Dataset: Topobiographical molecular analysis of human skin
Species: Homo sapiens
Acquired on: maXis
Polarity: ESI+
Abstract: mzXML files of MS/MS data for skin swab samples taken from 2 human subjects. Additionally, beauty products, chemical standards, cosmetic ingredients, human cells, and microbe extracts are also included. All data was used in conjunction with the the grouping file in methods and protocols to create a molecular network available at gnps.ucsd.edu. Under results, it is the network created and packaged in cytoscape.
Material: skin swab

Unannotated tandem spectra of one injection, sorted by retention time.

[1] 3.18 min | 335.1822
<Mz>335.1811 333.1646 222.1230 208.0534 181.0517 176.9925 173.0316 169.0509 167.1152 150.0598 149.0574 137.0608 127.0759 105.0297</Mz>
<rel_int>999 124 124 115 161 115 124 120 129 382 557 110 115 147</rel_int>

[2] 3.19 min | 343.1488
<Mz>327.1584 295.1319 293.1743 181.0493 164.0788 163.0744 153.0902 137.0585 133.0644 122.0371 109.0637 105.0689 105.0333 103.0540</Mz>
<rel_int>71 144 74 82 69 999 62 451 100 81 57 62 423 74</rel_int>

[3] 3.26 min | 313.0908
<Mz>313.0933 295.0811 279.1404 275.2020 275.1612 237.0896 181.0710 153.0866 151.0386 149.0596 141.0887 119.0837 108.0197 105.0345</Mz>
<rel_int>83 83 126 94 91 102 83 102 142 999 99 102 126 175</rel_int>

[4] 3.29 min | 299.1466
<Mz>299.1458 283.1526 275.2541 265.1446 257.2474 235.1054 223.1320 214.0426 212.0732 179.1053 161.0968 149.0549 127.1105 105.0322</Mz>
<rel_int>999 239 100 182 217 105 172 110 110 92 222 100 87 102</rel_int>

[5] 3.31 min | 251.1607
<Mz>251.1619 249.1491 240.0968 234.1881 205.0384 204.1725 188.0603 179.0776 158.0584 155.0857 128.0617 110.0250 98.9769 97.0657</Mz>
<rel_int>999 112 67 60 65 102 72 100 70 57 60 72 62 70</rel_int>

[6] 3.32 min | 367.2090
<Mz>367.2085 365.2278 365.1897 365.1349 309.1639 293.1300 291.1575 251.1231 243.0992 195.1000</Mz>
<rel_int>433 31 180 999 117 34 46 183 32 49</rel_int>

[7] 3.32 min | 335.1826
<Mz>335.1797 333.1888 333.1607 295.1246 221.0753 180.0740 179.1083 176.0311 167.0715 151.0665 150.0590 149.0596 131.0487 106.0393</Mz>
<rel_int>999 234 292 152 222 140 140 164 140 152 222 567 164 152</rel_int>

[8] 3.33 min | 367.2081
<Mz>367.2075 365.1919 365.1341 349.2000 309.1646 291.1556 265.1407 252.1294 251.1250 243.0965 208.1032 207.1040 183.1031 137.0561</Mz>
<rel_int>516 184 999 40 110 54 38 39 248 39 42 50 47 39</rel_int>

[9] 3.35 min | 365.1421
<Mz>363.2048 363.1782 347.1479 329.1983 329.1082 310.2061 309.2104 309.1676 299.1135 251.1267 243.0951 200.0873 188.0111 183.0994</Mz>
<rel_int>709 364 317 289 243 308 373 625 280 999 355 289 243 243</rel_int>

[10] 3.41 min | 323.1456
<Mz>323.1459 321.1635 287.1238 285.2805 285.0612 277.0852 272.0810 247.0849 236.0170 205.1102 191.0135 181.0492 168.0855 165.0859</Mz>
<rel_int>999 96 39 70 40 58 31 32 40 35 31 30 49 31</rel_int>

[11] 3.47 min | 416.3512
<Mz>416.3504 414.2898 396.2008 381.1851 365.1944 304.1822 295.1688 251.1319 213.1107 211.1359 151.0712 147.1158 125.0935 123.0980</Mz>
<rel_int>999 72 100 95 66 66 66 66 110 74 112 82 100 64</rel_int>

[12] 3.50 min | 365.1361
<Mz>365.1351 363.2079 363.1783 309.2064 291.1623 248.0947 202.1093 195.0972 193.1165 192.0982 183.1039 167.0704 163.0775 137.0949</Mz>
<rel_int>999 39 24 22 17 23 16 21 22 17 22 27 22 26</rel_int>

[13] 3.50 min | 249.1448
<Mz>249.1462 239.1088 233.1525 231.1523 224.1006 211.0570 207.0938 204.0949 203.0935 197.0728 167.0657 135.0826 114.0271 105.0688</Mz>
<rel_int>999 61 95 59 66 52 59 57 59 52 54 57 54 52</rel_int>

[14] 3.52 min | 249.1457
<Mz>249.1443 225.1197 223.0865 214.0813 211.0753 187.1126 185.0271 177.0692 175.0775 172.0914 149.1276 133.1004 131.0578 117.0681</Mz>
<rel_int>999 76 79 79 70 64 70 64 64 76 61 76 61 76</rel_int>

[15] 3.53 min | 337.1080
<Mz>337.1035 335.2190 335.1817 335.1459 289.1034 286.0858 254.1563 250.1470 181.0852 177.0930 176.0759 173.0737 143.0841 91.0525</Mz>
<rel_int>999 51 170 48 31 34 32 30 31 32 30 39 30 47</rel_int>

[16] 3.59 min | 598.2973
<Mz>598.2967 595.3470 556.3228 527.8163 471.2468 460.1478 383.2027 230.1317 227.1273 184.0721 167.1228 167.0703 137.0939 124.9980</Mz>
<rel_int>999 56 48 46 51 50 58 48 61 581 56 56 48 94</rel_int>

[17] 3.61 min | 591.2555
<Mz>474.8053 461.1504 367.2083 367.1710 366.1920 366.1357 365.1329 363.1749 322.8514 249.1494 249.1124 233.0695 143.1002 107.0856</Mz>
<rel_int>62 64 69 94 89 380 999 144 66 94 76 64 62 60</rel_int>

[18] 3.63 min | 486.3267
<Mz>486.3265 484.2672 470.3039 469.2964 453.2682 435.2235 432.2410 415.2364 279.1707 173.1172 147.0996 133.0801 129.0931 117.0910</Mz>
<rel_int>999 58 77 100 76 58 51 52 60 84 86 62 68 70</rel_int>

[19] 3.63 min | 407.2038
<Mz>407.2027 405.2368 404.2072 389.1844 373.1883 365.1385 251.1241 249.2391 249.1375 245.1336 227.1286 225.1099 197.0868 173.1310</Mz>
<rel_int>999 126 65 81 106 91 189 65 68 83 91 108 63 70</rel_int>

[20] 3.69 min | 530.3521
<Mz>530.3539 491.2683 383.1692 362.1346 356.1740 299.1033 273.1644 259.1186 221.1404 188.0985 173.1146 147.1039 129.0902 103.0767</Mz>
<rel_int>999 92 96 125 89 115 96 92 112 92 92 162 142 208</rel_int>

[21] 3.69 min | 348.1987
<Mz>325.2031 313.1521 312.2306 311.2206 293.2054 293.1539 284.1050 272.0936 267.1553 263.0893 259.1378 211.1696 207.1328 105.0328</Mz>
<rel_int>237 342 394 999 622 237 237 386 324 579 245 350 315 263</rel_int>

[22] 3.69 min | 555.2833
<Mz>553.3339 523.3533 505.3423 472.0287 402.1855 401.1853 384.1752 383.1704 381.1624 337.1106 247.0824 229.0759 203.0927 185.0850</Mz>
<rel_int>418 142 126 130 191 991 138 999 146 118 240 203 146 154</rel_int>

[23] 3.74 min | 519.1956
<Mz>519.1938 517.2732 514.3646 503.6669 427.1222 337.1049 261.1608 251.2548 227.1282 225.1135 146.1081 142.8581 133.1003 105.0687</Mz>
<rel_int>999 88 46 50 45 55 45 43 45 74 43 43 48 48</rel_int>

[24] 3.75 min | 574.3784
<Mz>574.3771 572.3267 559.3353 519.3229 501.2381 491.1367 365.1350 337.1044 265.1230 235.1737 233.0786 148.1095 147.0999 129.0910</Mz>
<rel_int>999 164 105 95 95 98 544 95 98 147 108 95 131 115</rel_int>

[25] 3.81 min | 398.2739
<Mz>398.2722 396.2187 383.1940 365.1906 363.2162 359.1253 343.2574 337.1037 281.1474 238.0552 189.1250 147.1011 125.0958 103.0746</Mz>
<rel_int>999 97 187 230 100 110 97 114 107 100 97 588 127 301</rel_int>

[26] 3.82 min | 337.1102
<Mz>335.1813 319.1863 319.1552 263.1665 257.1158 250.0779 249.1387 235.1291 201.0982 197.9250 166.0990 165.0961 160.9837 143.1055</Mz>
<rel_int>999 358 413 304 272 261 261 315 315 261 261 261 272 282</rel_int>

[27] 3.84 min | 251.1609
<Mz>251.1617 249.1443 241.1144 233.1490 222.1141 221.1581 193.0108 177.0921 155.1054 155.0435 147.1145 130.0469 123.0408 109.0986</Mz>
<rel_int>999 163 65 149 81 65 65 65 67 70 65 79 73 67</rel_int>

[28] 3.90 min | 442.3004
<Mz>442.2969 439.2712 391.2461 341.6798 322.1875 251.1636 249.1919 235.0721 207.1195 191.1206 147.1012 137.0561 127.0759 103.0740</Mz>
<rel_int>999 97 150 100 107 122 147 104 104 97 269 93 154 168</rel_int>

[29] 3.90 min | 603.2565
<Mz>603.2543 386.1232 367.1813 367.1404 366.1369 365.1342 329.1369 265.1449 262.1094 261.1094 209.0784 199.1491 181.1220 105.0679</Mz>
<rel_int>124 43 48 61 266 999 46 59 62 128 47 56 42 54</rel_int>

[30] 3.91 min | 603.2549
<Mz>603.2601 529.6495 417.2288 388.1371 387.1447 376.2023 366.1355 365.1336 263.0825 261.1094 221.0278 162.1055 131.0850 105.0810</Mz>
<rel_int>182 105 108 143 124 132 201 999 174 139 105 101 178 101</rel_int>

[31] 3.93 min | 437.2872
<Mz>437.2857 435.2696 435.2320 403.2361 402.2586 343.0923 340.1599 337.1233 335.1186 285.1281 235.0953 195.1016 137.0597 105.0708</Mz>
<rel_int>999 193 251 127 85 82 85 85 85 82 85 118 82 88</rel_int>

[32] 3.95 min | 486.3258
<Mz>486.3266 469.2981 469.2378 449.2654 275.0898 261.1104 186.0616 165.0909 147.1008 135.0815 122.0811 121.1055 117.0961 103.0758</Mz>
<rel_int>999 120 128 120 120 356 112 184 216 172 160 160 116 280</rel_int>

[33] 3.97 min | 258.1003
<Mz>258.1000 240.1309 239.1273 164.0781 163.0747 106.0358 105.0329</Mz>
<rel_int>174 109 340 126 999 44 392</rel_int>

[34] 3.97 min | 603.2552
<Mz>379.1545 367.2029 367.1410 367.1021 366.1382 365.1350 355.9638 261.1078 215.0217 179.0018 160.9909 131.0874</Mz>
<rel_int>32 48 44 112 243 999 32 306 37 49 46 40</rel_int>

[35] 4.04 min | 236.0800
<Mz>236.0801 163.0746 123.0422 117.0898 105.0331</Mz>
<rel_int>201 999 32 94 303</rel_int>

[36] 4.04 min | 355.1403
<Mz>355.1400 273.0649 238.0769 236.0799 214.0833 185.0104 181.0605 163.0268 155.0675 145.0169 123.0099 121.0619 118.0864 107.0858</Mz>
<rel_int>139 91 58 999 56 48 38 90 78 49 45 41 59 41</rel_int>

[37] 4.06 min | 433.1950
<Mz>414.2173 413.2141 401.2149 389.1761 383.2070 245.1376 243.1230 228.1294 227.1273 213.1103 189.1160 155.0704 153.0873 95.0858</Mz>
<rel_int>133 461 582 133 311 212 144 182 999 224 111 283 91 148</rel_int>

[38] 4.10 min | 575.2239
<Mz>559.3268 541.2657 539.2892 366.1358 365.1358 338.1771 338.1063 337.1026 336.1881 335.1789 307.1837 262.1093 261.1086 233.1030</Mz>
<rel_int>69 69 69 119 230 62 232 999 86 104 80 170 648 62</rel_int>

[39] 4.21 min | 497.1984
<Mz>497.2003 495.2158 461.3200 447.3038 337.1016 309.1729 262.1138 261.1093 260.0942 259.0917 189.1605 131.0828 119.0837 97.0675</Mz>
<rel_int>613 99 63 79 128 76 218 923 115 999 65 88 63 67</rel_int>

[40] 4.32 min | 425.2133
<Mz>425.2159 423.2307 270.0647 265.1431 261.1096 237.1625 226.9729 211.1505 205.0520 191.1207 189.0512 176.0495 165.0475 129.0896</Mz>
<rel_int>999 316 107 182 150 103 99 103 150 126 174 118 99 174</rel_int>

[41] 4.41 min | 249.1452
<Mz>249.1451 247.1293 247.0781 231.1010 230.0384 217.1084 211.1322 209.1474 189.1223 189.0867 181.0972 175.0880 154.0919 109.0989</Mz>
<rel_int>999 459 57 60 57 78 122 65 60 57 57 67 57 65</rel_int>

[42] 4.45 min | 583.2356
<Mz>583.2369 581.3501 581.3030 580.3397 535.1685 523.2138 365.1418 345.1690 267.1496 261.1020 251.1228 199.1324 143.0826 131.0828</Mz>
<rel_int>999 159 198 112 78 162 95 162 170 131 78 81 114 120</rel_int>

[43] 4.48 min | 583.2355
<Mz>583.2379 581.3550 580.3488 551.3293 529.3682 337.1992 311.1464 267.1544 258.0731 233.1548 209.0469 149.0561 131.0829 99.0422</Mz>
<rel_int>999 121 114 139 80 133 105 102 90 84 96 80 93 80</rel_int>

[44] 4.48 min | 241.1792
<Mz>239.0883 233.1062 223.1750 209.1543 197.1510 194.0840 164.0775 163.0746 160.9927 125.0947 109.0637 106.0369 105.0316 99.0441</Mz>
<rel_int>69 48 55 55 70 52 220 999 53 125 67 69 468 98</rel_int>

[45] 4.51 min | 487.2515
<Mz>470.2433 469.2425 451.2335 365.1961 301.1492 299.1459 283.1493 251.1277 246.1375 245.1387 228.1280 227.1274 125.0932 105.0694</Mz>
<rel_int>214 999 126 363 104 306 128 109 140 256 123 662 206 128</rel_int>

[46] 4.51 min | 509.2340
<Mz>509.2360 507.2799 507.2650 506.3179 441.3408 406.2525 395.1985 331.1710 309.1717 273.1414 268.1602 241.0868 123.0439 96.9971</Mz>
<rel_int>999 152 176 109 129 109 113 105 129 105 105 105 172 105</rel_int>

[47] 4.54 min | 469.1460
<Mz>469.1455 467.2604 466.2483 451.2713 435.2730 423.1874 392.1514 351.2130 261.1088 227.1279 213.1602 171.1070 145.1007 129.0581</Mz>
<rel_int>999 17 38 17 24 26 16 18 33 23 21 17 16 15</rel_int>

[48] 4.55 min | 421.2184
<Mz>421.2188 419.2708 419.2375 419.1967 386.2581 385.2545 261.1053 249.1764 243.1564 233.1140 211.0937 209.0756 169.1233 163.0817</Mz>
<rel_int>999 223 211 91 97 117 211 83 91 100 185 100 97 80</rel_int>

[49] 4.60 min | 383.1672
<Mz>383.1662 381.2301 381.1860 347.2260 343.0450 324.1484 323.1479 245.1601 242.1500 222.0935 177.0879 121.0975 119.0848 93.0669</Mz>
<rel_int>999 114 284 144 114 203 237 110 110 110 161 207 106 114</rel_int>

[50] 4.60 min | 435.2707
<Mz>435.2692 433.2511 433.2153 433.1471 417.2619 400.2414 399.2360 261.1055 246.1348 245.1362 229.1429 227.1271 165.1269 125.0948</Mz>
<rel_int>999 216 131 108 98 121 554 124 124 190 298 429 95 147</rel_int>

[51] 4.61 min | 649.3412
<Mz>647.2714 633.7717 477.9520 451.5233 418.2478 365.1297 338.1056 337.1042 335.1799 292.0317 287.1497 227.1259 127.0791 105.0353</Mz>
<rel_int>87 82 84 90 107 113 214 999 90 79 82 76 82 101</rel_int>

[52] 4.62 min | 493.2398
<Mz>493.2405 491.2929 491.2579 477.3205 422.0472 323.1056 315.1431 302.1748 234.0969 225.1169 193.1656 175.1539 121.1000 120.0867</Mz>
<rel_int>999 95 57 91 57 57 53 57 53 57 55 59 55 55</rel_int>

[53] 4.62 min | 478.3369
<Mz>478.3372 475.2677 475.2379 399.2381 322.0807 316.2844 291.1897 277.1913 261.1089 227.1249 205.1673 185.1382 135.0781 105.0363</Mz>
<rel_int>999 144 128 86 96 491 131 105 179 150 93 86 86 86</rel_int>

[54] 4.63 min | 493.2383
<Mz>493.2394 491.2982 491.2555 491.2248 475.3010 473.2713 459.3213 454.3378 402.2245 335.1846 291.1558 273.1657 261.1116 122.0820</Mz>
<rel_int>999 76 67 59 54 70 59 56 88 62 79 60 51 73</rel_int>

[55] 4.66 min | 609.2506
<Mz>609.2510 607.4305 607.3470 607.3209 573.3375 549.2258 460.2761 370.2150 365.1403 337.0993 268.1552 267.1541 227.1288 155.0842</Mz>
<rel_int>999 198 194 261 148 139 126 152 185 139 160 156 190 143</rel_int>

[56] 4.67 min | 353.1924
<Mz>353.1931 351.2117 351.1814 317.2500 277.2111 258.0475 249.1764 221.1119 193.0854 182.0430 167.1036 149.0937 119.0881 107.0845</Mz>
<rel_int>999 131 131 55 82 53 51 59 70 55 78 53 49 82</rel_int>

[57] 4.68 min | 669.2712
<Mz>669.2712 667.4073 665.4288 476.7703 365.1451 353.1903 344.2169 337.1044 181.0545 143.0746 141.0692 129.0720 120.0904 95.0567</Mz>
<rel_int>999 105 82 75 90 122 77 207 70 70 87 92 77 75</rel_int>

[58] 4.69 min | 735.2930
<Mz>735.2952 733.3867 691.3104 598.8068 572.8190 444.2736 415.2427 393.2232 381.9005 342.7100 339.1749 283.8409 229.1228 95.0567</Mz>
<rel_int>999 50 45 45 41 48 51 63 47 42 42 45 45 44</rel_int>

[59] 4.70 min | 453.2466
<Mz>453.2438 451.2615 451.2295 450.2765 404.7513 380.2627 357.2180 317.1758 273.9373 227.1312 210.1263 171.1019 135.1189 97.0983</Mz>
<rel_int>999 70 70 74 60 88 60 58 67 79 60 98 91 65</rel_int>

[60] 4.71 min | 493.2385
<Mz>493.2402 491.2677 457.2874 434.2900 408.7289 319.0552 292.1983 261.1131 239.0845 226.1413 187.1210 145.0290 127.1074 123.0431</Mz>
<rel_int>999 78 73 86 73 93 68 81 71 73 73 71 108 71</rel_int>
